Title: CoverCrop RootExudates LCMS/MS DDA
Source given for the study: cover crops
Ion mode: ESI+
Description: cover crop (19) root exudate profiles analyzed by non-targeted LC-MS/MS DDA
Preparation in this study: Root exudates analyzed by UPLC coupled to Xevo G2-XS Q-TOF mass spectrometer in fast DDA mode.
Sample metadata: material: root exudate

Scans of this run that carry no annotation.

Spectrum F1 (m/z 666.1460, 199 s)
359.023, 0.35
359.076, 0.40
360.027, 0.19
360.074, 0.12
361.091, 0.30
362.094, 0.12
391.048, 0.94
393.065, 0.20
520.121, 0.08
523.264, 0.08
537.119, 1.00
538.123, 0.18
591.122, 0.33
592.131, 0.16

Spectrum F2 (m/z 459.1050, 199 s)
149.026, 0.03
173.094, 0.03
174.153, 0.03
177.075, 0.03
182.050, 0.29
208.029, 1.00
209.029, 0.09
232.973, 0.03
301.167, 0.03
312.161, 0.04
321.173, 0.03
327.090, 0.19
329.135, 0.03
441.221, 0.03

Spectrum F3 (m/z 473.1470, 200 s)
127.040, 0.17
196.067, 0.12
215.052, 0.12
249.047, 0.16
273.094, 1.00
318.656, 0.19
329.080, 0.11
356.119, 0.17
371.176, 0.19
407.129, 0.13
415.146, 0.15
429.182, 0.13
429.252, 0.12
456.206, 0.16

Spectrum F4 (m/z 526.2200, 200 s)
134.092, 0.71
140.073, 0.61
188.122, 0.66
202.071, 0.53
213.124, 0.79
220.120, 0.52
285.135, 0.52
347.077, 0.57
347.088, 0.60
395.100, 1.00
395.113, 0.51
420.277, 0.45
439.216, 0.51
508.247, 0.72

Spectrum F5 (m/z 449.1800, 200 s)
130.072, 0.28
146.987, 0.30
156.068, 0.28
249.159, 0.26
257.099, 0.34
267.120, 1.00
267.130, 0.28
286.078, 0.27
287.048, 0.50
287.062, 0.68
288.048, 0.29
329.070, 0.31
361.161, 0.27
391.111, 0.55

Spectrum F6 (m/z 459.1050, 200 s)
156.131, 0.04
171.084, 0.04
182.051, 0.48
183.039, 0.06
208.030, 1.00
209.021, 0.04
209.032, 0.09
233.136, 0.03
263.972, 0.04
279.061, 0.04
327.087, 0.27
328.091, 0.07
370.200, 0.05
459.104, 0.06

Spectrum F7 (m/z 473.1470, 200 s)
84.045, 0.29
89.061, 0.34
111.044, 0.29
121.033, 0.35
170.051, 0.34
219.094, 0.37
225.080, 0.34
243.069, 0.30
267.061, 0.33
273.094, 1.00
273.109, 0.86
356.131, 0.45
397.129, 0.37
429.189, 0.43

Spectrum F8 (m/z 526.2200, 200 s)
218.090, 0.48
245.096, 0.44
279.035, 0.42
283.016, 0.81
285.127, 0.62
295.112, 0.48
343.196, 0.44
347.088, 1.00
365.137, 0.44
393.207, 0.42
395.098, 0.46
456.195, 0.62
509.131, 0.51
509.289, 0.52

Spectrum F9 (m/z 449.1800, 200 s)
107.090, 0.09
141.102, 0.08
156.141, 0.11
213.091, 0.12
243.089, 0.09
267.125, 0.25
287.054, 1.00
288.065, 0.10
344.030, 0.10
361.157, 0.11
391.109, 0.13
391.120, 0.26
421.120, 0.14
432.185, 0.14

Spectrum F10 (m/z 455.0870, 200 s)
156.069, 0.30
169.042, 0.26
191.123, 0.23
251.148, 0.22
260.117, 0.20
329.082, 0.20
393.096, 0.21
411.117, 0.30
420.687, 0.19
423.086, 1.00
424.099, 0.20
437.103, 0.27
438.159, 0.20
441.092, 0.32

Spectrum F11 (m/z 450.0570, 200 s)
113.062, 0.26
267.071, 0.22
267.110, 0.34
274.113, 0.22
287.061, 0.25
306.171, 0.21
340.139, 0.21
353.070, 0.22
359.171, 0.24
373.004, 0.25
391.193, 1.00
407.260, 0.93
407.272, 0.51
433.236, 0.38

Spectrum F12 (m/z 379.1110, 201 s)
137.044, 0.26
162.048, 0.33
167.081, 0.28
189.048, 0.39
202.088, 0.29
207.136, 0.26
213.011, 0.27
237.115, 0.24
245.049, 0.27
254.161, 0.25
266.180, 1.00
298.155, 0.25
321.144, 0.25
356.717, 0.27

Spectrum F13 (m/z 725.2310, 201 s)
270.817, 0.03
338.112, 0.04
407.144, 0.03
459.923, 0.03
536.086, 0.03
587.247, 0.03
596.268, 0.04
596.960, 0.05
681.235, 0.04
681.256, 0.04
689.258, 0.04
708.296, 0.03
708.385, 0.03
725.239, 1.00

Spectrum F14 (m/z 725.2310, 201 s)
213.132, 0.04
265.072, 0.04
328.079, 0.05
331.099, 0.06
437.164, 0.04
487.175, 0.04
493.290, 0.04
554.002, 0.04
625.164, 0.04
681.250, 0.11
682.253, 0.08
717.331, 0.05
719.692, 0.05
725.237, 1.00

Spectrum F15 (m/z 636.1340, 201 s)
329.014, 0.50
329.062, 0.18
330.018, 0.12
330.070, 0.09
361.038, 1.00
362.046, 0.27
363.053, 0.42
364.063, 0.14
386.065, 0.09
404.084, 0.09
507.106, 0.64
508.105, 0.17
561.115, 0.26
562.115, 0.09

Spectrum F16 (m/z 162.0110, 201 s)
71.990, 0.09
77.035, 0.06
88.021, 1.00
88.025, 0.48
114.044, 0.07
119.078, 0.21
119.090, 0.09
119.998, 0.07
130.071, 0.08
131.073, 0.14
132.080, 0.07
134.097, 0.20
145.084, 0.08
146.095, 0.14

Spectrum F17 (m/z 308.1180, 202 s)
50.002, 0.12
130.061, 0.09
145.033, 0.15
149.022, 0.08
168.029, 1.00
169.030, 0.11
192.137, 0.08
217.050, 0.09
217.076, 0.08
222.113, 0.13
226.069, 0.19
290.217, 0.18
291.121, 0.11
291.145, 0.10

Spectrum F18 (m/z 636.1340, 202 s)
233.066, 0.17
329.013, 0.61
329.064, 0.45
330.014, 0.08
331.082, 0.09
361.026, 0.31
361.038, 1.00
363.054, 0.27
364.061, 0.10
404.072, 0.08
507.105, 0.43
507.125, 0.14
508.104, 0.10
561.118, 0.44

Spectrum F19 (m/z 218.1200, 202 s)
77.037, 0.03
108.087, 0.07
118.052, 0.04
120.080, 0.28
120.091, 0.07
121.089, 1.00
122.095, 0.08
136.937, 0.04
141.004, 0.04
143.019, 0.04
160.110, 0.06
173.075, 0.06
174.130, 0.06
200.148, 0.04

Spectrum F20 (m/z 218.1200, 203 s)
81.075, 0.10
104.061, 0.09
120.082, 0.81
121.087, 1.00
121.096, 0.35
122.092, 0.14
128.073, 0.10
130.065, 0.09
141.008, 0.07
147.081, 0.08
173.070, 0.08
173.115, 0.08
179.041, 0.16
200.153, 0.13

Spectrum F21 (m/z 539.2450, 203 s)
130.059, 0.51
160.086, 0.64
198.149, 0.58
205.057, 0.39
207.161, 0.54
229.115, 0.40
230.045, 0.48
287.065, 0.40
393.072, 1.00
415.947, 0.64
418.145, 0.80
435.169, 0.43
446.217, 0.40
451.243, 0.43

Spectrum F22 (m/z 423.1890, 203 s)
131.095, 0.41
149.074, 0.34
156.064, 0.48
157.069, 0.27
159.088, 0.26
202.072, 1.00
203.082, 0.48
205.135, 0.28
207.102, 0.46
221.123, 0.27
244.156, 0.25
363.144, 0.27
382.160, 0.31
405.202, 0.26

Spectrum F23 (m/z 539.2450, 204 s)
102.057, 1.00
175.092, 0.55
214.125, 0.60
233.043, 0.79
300.230, 0.34
303.148, 0.51
309.197, 0.57
326.183, 0.74
393.067, 0.36
411.148, 0.36
432.166, 0.76
456.956, 0.68
521.096, 0.45
521.283, 0.38

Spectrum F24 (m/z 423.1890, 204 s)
136.081, 1.00
149.072, 0.60
149.079, 0.50
156.070, 0.58
174.061, 0.69
202.059, 0.67
202.071, 0.52
261.141, 0.65
274.094, 0.65
317.031, 0.70
360.208, 0.43
394.225, 0.42
405.174, 0.78
416.017, 0.38

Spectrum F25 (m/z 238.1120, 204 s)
108.084, 0.08
131.087, 0.05
133.101, 0.16
136.075, 0.23
137.084, 0.26
148.077, 0.06
159.108, 0.06
161.096, 0.05
174.139, 0.04
192.138, 1.00
193.142, 0.07
202.122, 0.08
220.132, 0.45
221.138, 0.06

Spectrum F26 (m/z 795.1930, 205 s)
297.152, 0.04
347.115, 0.06
370.161, 0.04
471.118, 0.05
471.148, 0.06
472.172, 0.05
474.179, 0.04
509.148, 0.09
533.134, 0.05
600.243, 0.07
627.762, 0.06
786.370, 0.06
787.421, 0.10
795.191, 1.00

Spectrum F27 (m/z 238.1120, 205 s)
105.070, 0.05
109.085, 0.04
133.100, 0.07
136.075, 0.27
137.082, 0.20
159.110, 0.04
162.090, 0.12
174.127, 0.08
192.139, 1.00
193.142, 0.10
202.121, 0.08
220.131, 0.30
220.142, 0.21
221.142, 0.06

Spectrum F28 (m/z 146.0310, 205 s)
89.039, 0.04
91.055, 0.10
101.041, 0.09
102.030, 0.04
102.042, 0.03
102.049, 0.06
103.057, 0.03
118.063, 0.06
128.051, 1.00
129.051, 0.07
130.066, 0.04
131.060, 0.15
132.056, 0.03
132.071, 0.05

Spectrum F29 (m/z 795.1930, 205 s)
115.048, 0.09
120.090, 0.10
385.173, 0.10
471.165, 0.30
471.179, 0.14
472.151, 0.18
509.149, 0.12
534.932, 0.24
548.134, 0.15
624.325, 0.11
706.250, 0.10
765.711, 0.17
778.252, 0.12
795.181, 1.00

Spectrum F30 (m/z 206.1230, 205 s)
105.072, 0.23
107.061, 0.26
115.052, 0.31
121.033, 0.29
121.093, 0.30
133.082, 0.18
145.087, 0.28
158.096, 0.82
159.102, 1.00
159.113, 0.33
160.111, 0.68
172.111, 0.36
188.143, 0.78
188.154, 0.26

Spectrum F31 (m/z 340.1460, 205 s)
98.095, 0.13
121.033, 0.10
138.132, 0.16
149.020, 0.30
149.027, 0.26
150.028, 0.15
156.143, 0.13
171.076, 0.15
174.150, 1.00
190.142, 0.10
203.082, 0.10
207.068, 0.14
251.006, 0.15
297.074, 0.10

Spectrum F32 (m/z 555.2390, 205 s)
146.066, 0.56
219.106, 0.77
247.069, 0.63
247.110, 0.56
307.183, 0.64
332.030, 0.61
344.119, 1.00
351.101, 0.54
373.203, 0.64
394.110, 0.59
427.147, 0.56
478.304, 0.57
497.160, 0.56
515.140, 0.57

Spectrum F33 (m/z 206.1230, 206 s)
79.054, 0.15
80.053, 0.31
91.056, 0.20
107.059, 0.73
115.055, 0.16
121.086, 0.31
137.094, 0.19
158.096, 0.33
159.104, 0.84
159.112, 0.24
160.112, 1.00
188.136, 0.22
188.145, 0.57
189.147, 0.19

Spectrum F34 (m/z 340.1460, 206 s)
96.083, 0.16
98.098, 0.49
112.117, 0.14
143.080, 0.35
149.024, 1.00
152.106, 0.16
156.137, 0.30
171.078, 0.26
174.150, 0.77
180.027, 0.11
209.104, 0.11
236.059, 0.23
298.131, 0.20
322.187, 0.14

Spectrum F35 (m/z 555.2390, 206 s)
118.069, 0.35
120.073, 0.21
121.082, 0.42
143.039, 0.24
213.083, 0.25
332.107, 0.26
338.100, 0.28
402.050, 0.22
412.258, 0.32
473.212, 0.46
495.234, 0.36
495.312, 0.23
496.317, 0.46
555.232, 1.00

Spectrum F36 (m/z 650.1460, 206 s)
199.080, 0.17
217.096, 0.10
325.139, 0.14
326.097, 0.10
329.012, 0.20
329.063, 0.32
329.081, 0.21
361.043, 0.54
363.059, 0.24
521.124, 1.00
522.123, 0.19
561.118, 0.21
561.133, 0.33
562.131, 0.09

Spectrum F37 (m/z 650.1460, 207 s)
307.136, 0.19
325.139, 0.28
326.138, 0.21
327.133, 0.10
329.019, 0.16
329.066, 0.24
347.126, 0.41
361.039, 0.83
404.037, 0.12
404.086, 0.16
521.109, 0.24
521.127, 1.00
522.129, 0.24
561.124, 0.23

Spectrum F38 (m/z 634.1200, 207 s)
145.068, 0.21
238.125, 0.21
317.065, 0.72
347.124, 0.69
384.055, 1.00
386.074, 0.36
387.073, 0.23
399.251, 0.20
455.077, 0.26
484.769, 0.22
487.080, 0.86
488.085, 0.27
559.103, 0.35
616.139, 0.23

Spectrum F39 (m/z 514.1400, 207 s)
136.080, 0.23
146.062, 0.49
185.084, 0.17
211.137, 0.26
234.047, 0.30
245.004, 0.20
247.111, 0.17
250.152, 0.17
307.133, 1.00
325.139, 0.21
328.188, 0.18
333.103, 0.18
381.054, 0.19
389.116, 0.19

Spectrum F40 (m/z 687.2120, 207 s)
243.146, 0.04
253.121, 0.06
346.151, 0.05
347.123, 0.18
363.094, 1.00
364.101, 0.20
364.124, 0.04
364.158, 0.05
428.205, 0.03
462.200, 0.04
474.253, 0.03
559.095, 0.08
653.071, 0.04
666.351, 0.03

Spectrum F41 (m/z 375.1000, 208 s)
95.089, 0.57
134.066, 0.61
149.032, 0.67
187.091, 1.00
201.132, 0.84
238.023, 0.73
243.089, 0.54
259.086, 0.61
272.225, 0.48
273.206, 0.47
284.096, 0.76
286.080, 0.76
333.140, 0.53
375.105, 0.45

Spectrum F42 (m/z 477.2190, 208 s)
121.103, 0.09
135.121, 0.10
156.062, 0.14
202.071, 0.18
250.144, 1.00
250.156, 0.66
251.145, 0.24
268.152, 0.30
281.069, 0.11
328.144, 0.10
339.283, 0.10
370.190, 0.14
389.217, 0.09
461.202, 0.13

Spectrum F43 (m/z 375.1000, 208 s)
96.052, 0.31
130.055, 0.32
161.068, 0.31
188.085, 0.40
258.154, 0.42
259.077, 0.63
259.091, 1.00
284.085, 0.30
284.094, 0.34
285.098, 0.43
332.127, 0.99
344.225, 0.50
357.120, 0.29
358.227, 0.35

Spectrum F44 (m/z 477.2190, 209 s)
156.059, 0.19
156.069, 0.17
158.083, 0.14
173.146, 0.17
202.072, 0.34
250.141, 1.00
250.152, 0.55
268.153, 0.41
268.175, 0.14
313.093, 0.17
324.183, 0.14
414.176, 0.15
443.173, 0.16
461.295, 0.32

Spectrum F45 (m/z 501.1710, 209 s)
72.083, 0.09
118.062, 0.16
118.070, 0.10
118.095, 0.10
146.062, 1.00
183.036, 0.09
196.100, 0.36
201.101, 0.09
205.099, 0.15
233.094, 0.22
315.151, 0.10
413.168, 0.09
439.126, 0.11
484.197, 0.11

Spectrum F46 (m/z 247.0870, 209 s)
81.056, 0.04
85.031, 0.23
91.053, 0.04
113.025, 1.00
114.031, 0.05
126.097, 0.04
134.096, 0.04
144.083, 0.08
146.064, 0.07
148.074, 0.05
165.081, 0.04
166.087, 0.16
171.066, 0.12
198.133, 0.04

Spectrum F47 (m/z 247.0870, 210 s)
85.029, 0.17
108.067, 0.04
113.024, 1.00
113.033, 0.14
129.076, 0.04
130.061, 0.06
151.065, 0.06
162.086, 0.05
179.036, 0.06
202.137, 0.08
220.074, 0.06
229.065, 0.05
229.141, 0.10
230.161, 0.05

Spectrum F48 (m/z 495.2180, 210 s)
120.076, 0.37
153.129, 0.36
181.066, 0.40
206.054, 0.40
247.058, 0.60
313.161, 0.70
320.198, 0.42
341.228, 1.00
347.173, 0.53
377.163, 0.36
404.668, 0.40
437.211, 0.37
449.171, 0.40
467.166, 0.38

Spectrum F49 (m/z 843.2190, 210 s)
117.052, 0.03
159.062, 0.03
201.077, 0.04
219.081, 0.02
287.057, 1.00
288.043, 0.04
288.059, 0.11
327.103, 0.02
345.116, 0.06
363.129, 0.12

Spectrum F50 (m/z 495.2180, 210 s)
107.084, 0.25
197.066, 0.22
202.072, 0.23
247.066, 0.30
255.084, 0.21
274.116, 0.25
289.189, 0.28
303.151, 0.21
320.208, 0.25
321.057, 0.21
359.086, 0.41
370.167, 0.24
451.118, 0.29
495.222, 1.00

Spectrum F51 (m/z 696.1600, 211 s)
146.090, 0.07
359.018, 0.08
359.067, 0.07
359.087, 0.06
361.089, 0.11
361.111, 0.07
391.045, 0.32
393.067, 0.22
567.131, 1.00
568.124, 0.14
568.146, 0.19
591.131, 0.29
591.154, 0.07
592.140, 0.08

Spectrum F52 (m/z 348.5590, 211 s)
84.048, 0.72
98.030, 0.54
113.033, 0.58
141.108, 0.67
157.054, 0.58
186.055, 0.88
224.098, 0.56
271.074, 0.78
271.105, 0.62
272.072, 1.00
272.109, 0.52
315.172, 0.47
316.065, 0.48
343.053, 0.69

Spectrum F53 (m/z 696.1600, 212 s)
287.061, 0.12
359.017, 0.08
359.028, 0.17
361.099, 0.20
391.048, 0.31
391.072, 0.09
393.057, 0.08
488.247, 0.11
567.127, 1.00
567.151, 0.30
568.136, 0.32
591.135, 0.49
592.150, 0.11
607.210, 0.09

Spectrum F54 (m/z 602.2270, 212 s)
136.077, 0.38
182.072, 0.20
182.079, 0.19
189.092, 0.21
207.111, 1.00
233.095, 0.82
234.102, 0.34
269.103, 0.16
269.115, 0.29
332.126, 0.27
334.134, 0.23
370.175, 0.23
384.146, 0.16
602.234, 0.23

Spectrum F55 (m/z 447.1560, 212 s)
129.075, 0.43
179.035, 0.44
183.051, 0.22
215.047, 0.40
215.055, 0.24
268.205, 0.51
273.098, 0.31
273.110, 0.38
343.101, 0.76
350.212, 0.40
379.716, 0.26
389.109, 0.24
389.181, 1.00
430.170, 0.28

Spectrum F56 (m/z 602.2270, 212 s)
161.095, 0.10
207.116, 0.65
224.113, 0.13
233.092, 1.00
249.128, 0.16
260.097, 0.12
269.114, 0.38
270.127, 0.12
298.137, 0.11
334.144, 0.21
357.065, 0.16
534.966, 0.17
558.284, 0.10
584.221, 0.10

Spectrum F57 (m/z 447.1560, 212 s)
143.129, 0.22
157.049, 0.24
179.034, 0.26
215.048, 0.21
259.082, 0.19
268.188, 0.29
268.197, 1.00
273.100, 0.43
285.089, 0.20
343.104, 0.44
371.090, 0.23
389.109, 0.35
389.177, 0.67
429.247, 0.28

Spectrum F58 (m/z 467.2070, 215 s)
152.040, 0.62
162.059, 0.78
164.991, 0.83
180.109, 0.66
207.061, 0.61
239.087, 0.56
247.146, 0.56
252.162, 0.56
258.054, 0.65
277.112, 0.56
285.197, 1.00
302.146, 0.77
351.133, 0.61
357.084, 0.61

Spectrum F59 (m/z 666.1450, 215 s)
251.001, 0.10
359.021, 0.38
359.076, 0.31
360.029, 0.13
360.078, 0.06
361.091, 0.29
391.047, 0.80
392.055, 0.11
393.063, 0.41
537.116, 1.00
538.121, 0.20
591.127, 0.44
592.131, 0.12
648.151, 0.06

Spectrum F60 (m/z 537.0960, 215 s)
251.001, 0.45
252.008, 0.07
359.021, 0.66
359.034, 0.32
359.077, 1.00
360.030, 0.49
360.085, 0.14
361.043, 0.06
361.088, 0.18
391.054, 0.35
392.055, 0.11
393.054, 0.10
393.071, 0.09
433.198, 0.06

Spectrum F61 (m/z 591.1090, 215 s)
155.078, 0.28
187.057, 0.18
199.078, 0.19
233.065, 0.69
345.227, 0.21
359.073, 0.89
359.087, 0.37
360.093, 0.35
361.095, 1.00
391.049, 0.21
393.068, 0.24
406.119, 0.21
434.093, 0.19
591.118, 0.77

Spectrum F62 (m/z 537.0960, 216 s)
251.005, 0.64
265.284, 0.07
359.025, 1.00
359.076, 0.89
360.023, 0.30
360.038, 0.39
360.081, 0.10
361.033, 0.17
361.090, 0.28
362.084, 0.07
391.050, 0.23
393.060, 0.22
394.077, 0.08
507.348, 0.07

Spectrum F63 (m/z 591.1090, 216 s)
133.088, 0.17
199.066, 0.41
199.078, 0.45
231.037, 0.19
231.046, 0.36
233.058, 0.70
287.053, 0.26
358.119, 0.19
359.020, 0.31
359.077, 1.00
361.089, 0.76
393.054, 0.22
393.071, 0.20
488.900, 0.17

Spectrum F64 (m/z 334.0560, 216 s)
84.047, 0.15
91.059, 0.20
97.102, 0.18
107.085, 0.22
125.098, 0.18
130.053, 0.26
151.041, 0.16
215.123, 1.00
215.144, 0.26
216.133, 0.15
251.003, 0.36
276.179, 0.16
292.129, 0.15
299.060, 0.34

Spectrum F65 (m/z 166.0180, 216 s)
77.038, 0.07
84.962, 1.00
93.030, 0.03
103.054, 0.05
106.064, 0.03
108.052, 0.03
108.088, 0.06
121.029, 0.12
121.037, 0.09
121.065, 0.06
123.077, 0.04
125.102, 0.03
139.064, 0.05
152.064, 0.05

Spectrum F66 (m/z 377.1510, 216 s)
130.048, 0.61
132.067, 0.50
150.056, 0.56
156.060, 1.00
168.059, 0.71
176.073, 0.58
183.068, 0.58
184.138, 0.61
189.086, 0.49
191.070, 0.49
207.079, 0.78
215.122, 0.61
245.103, 0.67
291.025, 0.49

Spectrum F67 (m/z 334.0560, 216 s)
84.045, 0.15
97.101, 0.08
110.983, 0.16
136.078, 0.21
153.061, 0.09
167.031, 0.10
194.131, 0.11
215.127, 1.00
215.136, 0.26
216.129, 0.11
252.084, 0.10
252.180, 0.09
299.053, 0.09
331.080, 0.11

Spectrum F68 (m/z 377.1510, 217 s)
96.090, 0.44
103.061, 0.81
132.061, 0.43
151.034, 0.42
156.064, 1.00
169.022, 0.71
226.996, 0.59
240.111, 0.59
240.166, 0.42
248.125, 0.43
277.171, 0.43
296.116, 0.97
338.278, 0.44
350.076, 0.49

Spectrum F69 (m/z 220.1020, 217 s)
107.075, 0.15
136.080, 0.25
137.082, 0.12
137.092, 0.22
159.103, 0.19
173.079, 0.30
174.093, 0.55
175.100, 0.26
176.074, 0.47
177.079, 1.00
188.107, 0.25
192.101, 0.38
192.113, 0.21
202.125, 0.27

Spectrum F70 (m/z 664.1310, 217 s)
199.070, 0.18
256.102, 0.11
359.734, 0.14
384.052, 0.35
386.066, 0.33
416.083, 0.19
502.103, 0.24
502.124, 0.26
517.093, 1.00
517.120, 0.17
535.112, 0.22
544.140, 0.30
559.104, 0.41
628.143, 0.14

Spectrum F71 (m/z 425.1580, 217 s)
212.151, 0.11
236.099, 0.10
268.077, 0.10
287.027, 0.12
287.050, 0.12
287.073, 0.23
294.098, 0.14
297.097, 0.10
327.165, 0.10
336.146, 1.00
337.100, 0.11
337.141, 0.27
382.178, 0.12
407.221, 0.10

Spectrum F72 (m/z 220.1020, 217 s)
136.077, 0.17
137.083, 0.50
148.076, 0.22
174.090, 0.56
174.102, 0.21
175.092, 0.17
175.103, 0.14
176.070, 0.39
176.081, 0.25
177.081, 1.00
186.139, 0.15
190.087, 0.21
192.101, 0.65
202.127, 0.51

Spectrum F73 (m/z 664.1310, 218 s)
318.079, 0.14
329.072, 0.12
374.262, 0.13
384.052, 0.68
386.070, 0.42
399.292, 0.13
502.120, 0.14
517.096, 1.00
518.098, 0.28
535.109, 0.16
544.132, 0.13
559.101, 0.21
589.113, 0.17
658.878, 0.17

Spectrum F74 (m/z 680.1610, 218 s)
251.012, 0.15
359.031, 0.19
359.081, 0.39
360.029, 0.36
361.090, 0.45
391.051, 0.82
392.054, 0.15
393.060, 0.23
393.071, 0.16
551.128, 1.00
551.147, 0.49
552.137, 0.27
591.135, 0.56
592.139, 0.15

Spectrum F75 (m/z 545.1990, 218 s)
127.085, 0.18
138.101, 0.17
156.074, 0.30
167.120, 0.16
202.128, 0.24
329.238, 0.16
435.151, 0.38
453.201, 0.17
463.724, 0.17
515.206, 1.00
515.230, 0.61
518.235, 0.21
527.242, 0.17
529.230, 0.22

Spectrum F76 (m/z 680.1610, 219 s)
250.998, 0.08
359.026, 0.25
359.073, 0.18
359.090, 0.13
360.030, 0.13
361.091, 0.26
391.039, 0.17
391.057, 0.22
393.063, 0.32
394.063, 0.09
551.133, 1.00
552.143, 0.31
591.132, 0.22
592.132, 0.18

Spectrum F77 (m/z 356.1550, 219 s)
122.102, 0.18
147.119, 0.52
153.064, 0.27
197.055, 1.00
197.066, 0.56
219.149, 0.56
229.083, 0.35
237.167, 0.36
257.080, 0.22
265.151, 0.33
265.163, 0.22
338.162, 0.21
338.244, 0.18
339.197, 0.40

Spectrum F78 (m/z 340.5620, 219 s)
74.026, 0.13
84.047, 1.00
114.102, 0.16
130.049, 0.22
165.003, 0.15
193.026, 0.16
207.983, 0.19
209.163, 0.17
245.053, 0.15
251.000, 0.54
282.119, 0.14
299.061, 0.33
301.070, 0.17
326.051, 0.14

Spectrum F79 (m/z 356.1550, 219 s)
100.113, 0.39
133.113, 0.22
147.118, 1.00
169.069, 0.22
187.078, 0.31
197.051, 0.49
197.061, 0.60
219.145, 0.96
219.156, 0.30
229.085, 0.45
237.156, 0.22
265.146, 0.22
265.159, 0.44
339.188, 0.39

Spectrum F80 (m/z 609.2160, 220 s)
195.101, 0.75
287.055, 1.00
303.095, 0.38
305.071, 0.27
316.139, 0.27
352.198, 0.37
394.249, 0.40
438.184, 0.37
445.211, 0.33
447.184, 0.51
533.232, 0.25
591.313, 0.27
592.272, 0.33
607.319, 0.35

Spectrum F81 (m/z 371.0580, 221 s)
89.061, 0.15
114.091, 0.25
121.068, 0.20
140.114, 0.22
141.075, 0.13
149.026, 0.16
191.077, 0.14
215.060, 0.15
282.035, 0.14
282.043, 0.25
282.103, 0.14
283.130, 0.17
300.047, 1.00
307.107, 0.15

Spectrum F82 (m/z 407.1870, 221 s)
129.066, 0.07
149.025, 0.13
171.118, 1.00
172.120, 0.13
174.126, 0.08
206.154, 0.15
207.158, 0.07
255.171, 0.07
275.156, 0.08
300.160, 0.12
318.169, 0.30
318.180, 0.19
326.163, 0.06
333.121, 0.08

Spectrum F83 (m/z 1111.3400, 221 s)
177.054, 0.24
178.059, 0.05
287.054, 1.00
288.057, 0.06
321.098, 0.02
339.107, 0.44
340.111, 0.04
449.109, 0.37
450.110, 0.05
501.158, 0.14

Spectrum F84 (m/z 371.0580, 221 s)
112.111, 0.07
114.093, 0.08
149.022, 0.22
149.029, 0.10
157.049, 0.10
174.145, 0.07
189.050, 0.07
190.060, 0.11
233.134, 0.10
248.167, 0.07
282.037, 0.42
285.109, 0.07
300.049, 1.00
300.103, 0.08

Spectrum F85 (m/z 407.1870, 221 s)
150.026, 0.09
171.119, 1.00
172.119, 0.13
206.156, 0.21
206.166, 0.14
254.155, 0.10
277.139, 0.09
300.156, 0.30
301.158, 0.12
318.170, 0.48
318.191, 0.15
351.121, 0.09
361.211, 0.11
407.188, 0.48

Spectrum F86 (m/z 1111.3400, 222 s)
177.053, 0.21
177.064, 0.07
195.065, 0.02
287.055, 1.00
288.061, 0.09
339.110, 0.54
340.101, 0.02
340.117, 0.04
449.107, 0.31
450.111, 0.09
501.157, 0.15

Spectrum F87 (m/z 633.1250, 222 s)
197.127, 0.17
284.073, 0.17
318.121, 0.17
347.093, 1.00
403.182, 0.17
440.209, 0.24
452.225, 0.18
487.074, 0.37
487.095, 0.21
492.178, 0.20
504.253, 0.23
559.105, 0.22
603.930, 0.27
615.304, 0.28

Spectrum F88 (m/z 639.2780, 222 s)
217.085, 0.25
233.103, 0.34
311.194, 0.23
316.034, 0.18
321.109, 0.19
344.039, 1.00
345.036, 0.22
352.121, 0.22
357.115, 0.23
358.063, 0.54
386.043, 0.39
412.685, 0.21
460.232, 0.19
622.255, 0.19

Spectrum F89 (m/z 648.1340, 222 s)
317.068, 0.30
379.056, 0.14
384.056, 0.91
386.069, 1.00
387.066, 0.16
387.082, 0.22
393.057, 0.17
486.180, 0.24
501.085, 0.33
501.104, 0.62
502.117, 0.13
519.120, 0.14
559.099, 0.46
583.318, 0.12

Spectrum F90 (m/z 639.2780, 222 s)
311.199, 0.79
316.039, 0.38
343.170, 0.50
344.026, 0.49
344.188, 0.50
359.058, 0.47
385.249, 0.40
434.076, 0.41
439.108, 0.60
469.191, 0.54
496.059, 0.45
554.576, 0.40
621.277, 0.39
639.276, 1.00

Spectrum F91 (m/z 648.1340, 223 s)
317.064, 0.26
344.086, 0.16
379.063, 0.27
381.064, 0.16
384.055, 1.00
386.073, 0.87
387.073, 0.17
501.085, 0.42
501.104, 0.75
502.098, 0.26
519.102, 0.21
523.142, 0.17
559.100, 0.41
560.098, 0.18
